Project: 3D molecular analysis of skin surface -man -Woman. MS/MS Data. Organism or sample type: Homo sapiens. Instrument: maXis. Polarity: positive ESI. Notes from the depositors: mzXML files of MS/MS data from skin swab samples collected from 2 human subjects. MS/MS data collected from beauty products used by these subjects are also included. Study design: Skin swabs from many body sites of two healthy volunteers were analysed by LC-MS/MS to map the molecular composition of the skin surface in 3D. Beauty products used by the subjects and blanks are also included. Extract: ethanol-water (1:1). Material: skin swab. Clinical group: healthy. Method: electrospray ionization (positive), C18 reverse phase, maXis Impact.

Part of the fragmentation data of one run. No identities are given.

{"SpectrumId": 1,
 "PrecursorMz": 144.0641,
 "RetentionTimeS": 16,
 "masses": [82.8841,87.0015,98.9860,101.0159,102.0366,109.0255,110.0127,120.0661,125.9770,125.9916,128.0201,132.0436,142.0483,144.0650],
 "heights": [0.14,0.15,0.14,0.15,0.17,0.16,0.15,0.33,0.14,0.13,0.07,0.18,0.15,1.00]}

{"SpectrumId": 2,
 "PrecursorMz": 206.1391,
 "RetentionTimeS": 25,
 "masses": [102.0528,125.0607,135.9252,141.9536,143.0298,146.0444,147.0466,158.0394,166.0801,167.0767,170.0197,170.1182,177.9918,186.1277,186.9934,187.9458,188.1232,206.1400],
 "heights": [0.08,0.13,0.13,0.07,0.12,0.04,0.09,0.09,0.08,0.09,0.10,0.17,0.07,0.12,0.09,0.07,0.10,1.00]}

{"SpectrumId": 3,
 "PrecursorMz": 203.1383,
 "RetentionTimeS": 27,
 "masses": [109.0651,124.0058,124.9005,130.0163,132.1009,141.0587,144.9881,145.0960,152.1067,155.1158,161.0061,183.1100,184.9566,184.9972,185.1117,188.9540,193.1240,203.1359],
 "heights": [0.61,0.67,0.72,0.73,1.00,0.93,0.57,0.69,0.76,0.58,0.61,0.72,0.69,0.72,0.60,0.84,0.63,0.98]}

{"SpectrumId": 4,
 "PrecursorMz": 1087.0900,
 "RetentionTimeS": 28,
 "masses": [120.0837,120.1120,131.0485,156.0815,167.0767,176.1064,234.9939,414.9273,677.9808,681.4760,789.9708,884.9541,913.3654,922.0188,922.1003,922.9476,934.5258,988.4493],
 "heights": [0.24,0.25,0.20,0.22,0.22,0.20,0.27,0.22,0.30,0.19,0.24,0.23,0.23,1.00,0.35,0.21,0.22,0.22]}

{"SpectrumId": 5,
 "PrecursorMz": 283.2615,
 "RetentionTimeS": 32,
 "masses": [119.0543,127.1525,142.0840,175.9716,198.9615,225.0758,229.0794,237.1311,251.2550,263.2369,265.2481,266.2549,266.9600,268.1547,280.0419,281.0553,281.1287,281.1587],
 "heights": [0.43,0.48,0.54,0.45,0.40,0.54,0.41,0.47,0.46,0.56,0.39,0.43,0.39,0.47,0.46,0.54,1.00,0.40]}

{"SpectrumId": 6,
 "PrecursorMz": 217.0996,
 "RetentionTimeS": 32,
 "masses": [110.0691,113.9614,117.0736,132.1091,139.0356,147.0031,155.1009,162.1108,174.9909,183.1018,189.0387,201.1176,207.1282,215.0187],
 "heights": [0.40,0.39,0.48,0.53,0.32,1.00,0.36,0.06,0.51,0.39,0.35,0.31,0.57,0.53]}

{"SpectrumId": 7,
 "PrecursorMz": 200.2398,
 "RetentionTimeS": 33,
 "masses": [86.8809,130.0116,132.1044,139.0708,157.1374,159.0090,159.9465,161.0078,163.0776,164.0244,167.0766,179.0260,181.0903,182.9833,185.0811,187.7848],
 "heights": [0.56,0.48,0.44,0.44,0.60,0.39,0.54,0.67,0.57,0.15,0.48,0.60,0.60,1.00,0.60,0.37]}

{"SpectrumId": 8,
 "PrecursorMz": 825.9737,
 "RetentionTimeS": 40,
 "masses": [200.0972,340.3130,458.8960,478.9431,482.7617,491.0042,572.9903,592.6451,618.9625,645.0023,676.9738,707.9754,723.5062,736.9672,740.0554,756.5015,769.9497,823.0122],
 "heights": [0.93,0.60,0.93,0.98,0.96,0.60,1.00,0.87,0.82,0.84,0.73,0.91,0.89,0.82,0.67,0.69,0.42,0.96]}

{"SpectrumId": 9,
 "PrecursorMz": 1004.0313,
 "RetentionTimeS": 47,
 "masses": [227.0808,322.8222,365.0932,436.9408,609.6500,642.9420,666.8115,746.9691,750.8851,844.9570,894.2081,907.1210,930.0535,936.0840,943.9807,944.9933,945.0466,946.0353],
 "heights": [0.22,0.21,0.38,0.23,0.19,0.25,0.28,0.28,0.20,0.20,0.23,0.31,0.20,0.21,1.00,0.25,0.40,0.21]}

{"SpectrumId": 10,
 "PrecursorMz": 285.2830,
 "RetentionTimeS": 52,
 "masses": [109.0422,117.0887,152.0404,155.1406,177.9440,184.9702,195.1037,206.1613,230.1862,245.0104,248.0759,250.9681,257.2526,262.0243,265.2524,266.0828,283.1210,283.2148],
 "heights": [0.85,0.49,0.55,0.49,0.48,0.51,0.49,0.51,0.78,0.67,0.63,0.84,1.00,0.67,0.60,0.64,0.64,0.49]}

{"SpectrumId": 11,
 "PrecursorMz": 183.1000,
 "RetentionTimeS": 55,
 "masses": [98.9624,113.9679,118.9393,123.0393,124.0502,131.0417,141.9599,145.9314,146.0589,149.9179,159.9677,161.9690,165.0901,167.0793,179.9941,181.0128,181.0712,183.0987],
 "heights": [0.12,0.09,0.08,0.08,0.08,0.15,0.09,0.09,0.11,0.08,0.08,0.09,0.14,0.09,0.11,0.08,0.12,1.00]}

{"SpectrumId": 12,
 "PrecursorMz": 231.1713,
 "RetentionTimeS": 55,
 "masses": [79.9964,109.0672,116.0959,126.0531,135.0843,142.9513,153.0654,158.9640,165.0533,169.0427,183.1145,191.9807,195.1399,224.9386,228.9681,229.1118,229.1546,231.1692],
 "heights": [0.53,0.45,0.42,0.49,0.44,0.42,0.57,0.45,0.44,0.48,0.93,0.42,0.42,0.64,0.51,0.72,1.00,0.89]}
